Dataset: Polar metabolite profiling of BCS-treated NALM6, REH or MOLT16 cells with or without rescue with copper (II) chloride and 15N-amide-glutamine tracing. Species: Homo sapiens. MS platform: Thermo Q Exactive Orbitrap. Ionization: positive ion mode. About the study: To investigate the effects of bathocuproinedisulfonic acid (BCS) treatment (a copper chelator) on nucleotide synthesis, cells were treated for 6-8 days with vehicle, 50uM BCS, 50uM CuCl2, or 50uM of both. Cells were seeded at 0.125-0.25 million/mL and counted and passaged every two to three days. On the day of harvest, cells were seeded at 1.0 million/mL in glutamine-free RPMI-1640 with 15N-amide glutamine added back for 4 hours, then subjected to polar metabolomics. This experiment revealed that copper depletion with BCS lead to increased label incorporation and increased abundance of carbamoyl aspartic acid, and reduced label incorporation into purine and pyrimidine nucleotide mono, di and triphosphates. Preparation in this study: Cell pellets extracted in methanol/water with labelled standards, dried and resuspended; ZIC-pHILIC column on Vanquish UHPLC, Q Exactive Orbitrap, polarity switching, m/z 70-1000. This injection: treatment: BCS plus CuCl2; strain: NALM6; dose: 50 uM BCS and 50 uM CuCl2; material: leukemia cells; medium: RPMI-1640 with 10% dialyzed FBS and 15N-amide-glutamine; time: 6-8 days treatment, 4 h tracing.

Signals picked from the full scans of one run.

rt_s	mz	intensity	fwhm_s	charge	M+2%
214	234.134	1.1e5	59	-	-
214	136.062	8.5e4	12	-	-
214	290.239	8.1e4	40	-	-
214	196.108	8.0e4	9	-	-
217	124.083	3.1e5	32	-	-
217	115.039	1.8e5	15	-	-
217	150.076	1.0e5	16	-	-
217	233.114	9.4e4	31	-	-
217	240.097	8.6e4	12	-	-
217	259.129	8.5e4	13	-	-
217	106.050	8.0e4	10	-	-
219	279.057	1.6e5	16	-	-
219	124.039	1.3e5	77	-	-
219	310.110	1.2e5	25	-	-
219	86.073	1.1e5	15	-	-
220	168.066	8.0e5	18	-	-
220	243.097	3.8e5	34	-	-
220	174.076	3.1e5	23	-	-
220	199.027	2.3e5	16	-	-
220	667.008	1.7e5	22	-	-
220	262.091	1.5e5	20	-	-
220	721.502	1.2e5	6	-	-
220	164.056	1.0e5	16	-	-
220	336.108	9.8e4	28	-	-
220	359.107	9.8e4	18	-	-
220	186.088	9.8e4	32	-	-
220	523.956	9.7e4	26	-	-
220	369.001	9.5e4	16	-	-
220	238.129	8.3e4	38	-	-
220	199.144	8.0e4	18	-	-
222	478.952	5.3e5	50	-	-
222	479.944	5.1e5	50	-	-
222	846.898	3.4e5	16	1	33
222	186.076	3.3e5	20	-	-
222	482.905	3.1e5	37	-	-
222	84.509	2.0e5	15	-	-
222	772.577	1.2e5	22	-	-
222	341.035	1.1e5	37	-	-
222	766.530	1.1e5	12	-	-
222	445.108	1.0e5	18	-	-
222	445.935	1.0e5	15	-	-
222	718.533	1.0e5	16	-	-
222	730.535	1.0e5	12	-	-
222	270.314	9.9e4	35	-	-
222	201.024	8.7e4	10	-	-
222	227.103	8.4e4	45	-	-
223	104.071	3.1e5	44	-	-
223	344.115	2.6e5	26	-	-
223	174.087	9.3e4	18	-	-
223	144.085	8.9e4	12	-	-
223	210.099	8.2e4	10	-	-
225	124.091	3.9e5	9	-	-
225	124.083	3.6e5	47	-	-
225	124.093	1.6e5	45	-	-
225	254.095	1.5e5	31	-	-
225	169.072	1.2e5	38	-	-
225	181.072	1.0e5	36	-	-
225	774.630	1.0e5	20	-	-
225	141.114	9.1e4	26	-	-
225	160.072	8.6e4	13	-	-
225	181.145	8.3e4	13	-	-
225	164.118	8.2e4	29	-	-
225	132.077	7.9e4	22	-	-
225	312.114	7.8e4	38	-	-
226	433.329	1.1e5	181	-	-
227	177.066	9.9e4	44	-	-
227	172.141	8.3e4	15	-	-
229	208.155	9.8e4	20	-	-
230	335.104	5.5e5	38	-	-
230	213.087	4.3e5	60	-	-
230	446.009	3.3e5	45	-	-
230	252.107	2.8e5	23	-	-
230	449.967	2.7e5	44	-	-
230	359.052	2.5e5	20	-	-
230	324.015	2.5e5	23	-	-
230	230.065	1.3e5	22	-	-
230	184.072	1.1e5	26	-	-
230	111.493	1.1e5	54	-	-
230	199.984	9.9e4	68	-	-
232	513.020	2.0e5	32	-	-
235	342.026	3.6e5	19	-	-
235	154.050	2.0e5	39	-	-
235	150.112	1.4e5	28	-	-
235	255.097	1.2e5	29	-	-
235	219.057	9.4e4	47	-	-
236	231.097	1.4e5	35	-	-
236	259.080	1.2e5	41	-	-
236	449.980	1.1e5	26	-	-
236	206.083	9.2e4	22	-	-
236	194.093	8.5e4	22	-	-
236	309.226	8.4e4	73	-	-
236	210.099	8.2e4	32	-	-
238	133.061	8.6e4	55	-	-
239	171.076	6.0e5	26	-	-
239	487.004	1.3e5	42	-	-
239	187.071	8.5e4	38	-	-
241	841.942	6.7e5	38	1	24
241	139.050	3.2e5	60	-	-
241	157.061	2.1e5	96	-	-
241	151.087	1.5e5	34	-	-
241	245.113	1.1e5	62	-	-
241	135.055	8.6e4	29	-	-
241	196.043	8.2e4	16	-	-
241	250.129	8.1e4	7	-	-
241	284.294	7.5e4	76	-	-
242	124.082	3.8e5	17	-	-
242	483.043	1.4e5	96	-	-
242	155.045	1.3e5	29	-	-
242	428.950	1.1e5	38	-	-
242	216.106	1.1e5	36	-	-
242	203.104	8.8e4	25	-	-
242	134.118	8.4e4	22	-	-
242	196.156	8.0e4	9	-	-
242	215.066	7.5e4	16	-	-
243	157.097	2.8e5	38	-	-
243	310.067	1.1e5	9	-	-
243	107.060	9.6e4	51	-	-
243	329.004	9.2e4	76	-	-
243	137.090	8.5e4	19	-	-
243	198.088	8.3e4	12	-	-
246	86.072	9.3e4	29	-	-
249	139.074	5.4e5	9	-	-
249	82.053	2.4e5	13	-	-
249	137.065	1.9e5	20	-	-
249	97.063	1.6e5	15	-	-
249	72.068	1.4e5	19	-	-
249	99.068	1.2e5	19	-	-
249	84.064	1.1e5	36	-	-
249	251.185	9.0e4	95	-	-
252	139.053	8.4e4	13	-	-
254	162.076	4.7e5	32	-	-
254	137.059	3.9e5	20	-	-
254	130.050	3.5e5	55	-	-
254	303.070	1.4e5	25	-	-
254	227.066	9.3e4	12	-	-
254	358.366	7.7e4	25	-	-
255	112.039	1.4e5	44	-	-
255	199.072	1.1e5	23	-	-
255	229.198	8.7e4	15	-	-
255	256.175	7.5e4	16	-	-
257	217.081	1.6e5	23	-	-
257	93.021	7.9e4	125	-	-
258	218.139	1.7e5	25	-	-
258	283.092	8.0e4	12	-	-
259	88.022	1.2e5	236	-	-
261	111.075	8.7e4	28	-	-
262	286.091	1.0e5	39	-	-
262	449.979	7.8e4	12	-	-
262	295.048	7.4e4	26	-	-
264	282.053	1.6e5	13	-	-
264	199.119	8.6e4	20	-	-
264	194.092	8.0e4	13	-	-
264	172.072	7.4e4	22	-	-
265	178.098	1.3e5	28	-	-
265	259.091	1.2e5	41	-	-
267	139.074	6.3e5	6	-	-
267	99.075	6.0e5	15	-	-
267	125.084	4.4e5	32	-	-
267	124.083	2.9e5	12	-	-
267	98.047	2.7e5	16	-	-
267	270.090	1.6e5	16	-	-
267	211.054	1.3e5	20	-	-
267	96.056	1.2e5	54	-	-
267	227.048	1.2e5	29	-	-
267	127.039	1.2e5	31	-	-
267	186.087	9.1e4	29	-	-
267	279.091	8.4e4	45	-	-
267	126.094	7.5e4	25	-	-
270	278.086	1.4e5	19	-	-
270	270.053	8.4e4	19	-	-
270	259.080	7.3e4	10	-	-
271	241.154	1.9e5	29	-	-
271	90.108	1.2e5	22	-	-
271	103.955	9.2e4	28	-	-
271	130.061	8.9e4	65	-	-
271	704.573	8.8e4	13	-	-
271	128.034	8.6e4	29	-	-
275	100.063	5.9e5	9	-	-
275	152.101	1.4e5	7	-	-
275	226.017	1.2e5	57	-	-
275	479.032	1.2e5	51	-	-
275	124.093	1.0e5	31	-	-
275	152.034	9.8e4	134	-	-
275	135.055	8.3e4	47	-	-
275	149.095	7.9e4	31	-	-
277	309.064	8.4e5	13	1	-
277	125.071	8.1e5	57	-	-
277	241.064	6.1e5	38	-	-
277	73.076	5.5e5	6	-	-
277	319.019	3.1e5	13	-	-
277	102.066	2.6e5	7	-	-
277	791.962	2.5e5	19	-	-
277	245.095	2.1e5	58	-	-
277	576.003	1.3e5	15	-	-
277	171.088	1.2e5	23	-	-
277	203.104	1.0e5	28	-	-
277	158.190	1.0e5	45	-	-
277	290.239	9.7e4	162	-	-
277	139.062	9.5e4	55	-	-
277	398.975	9.3e4	41	-	-
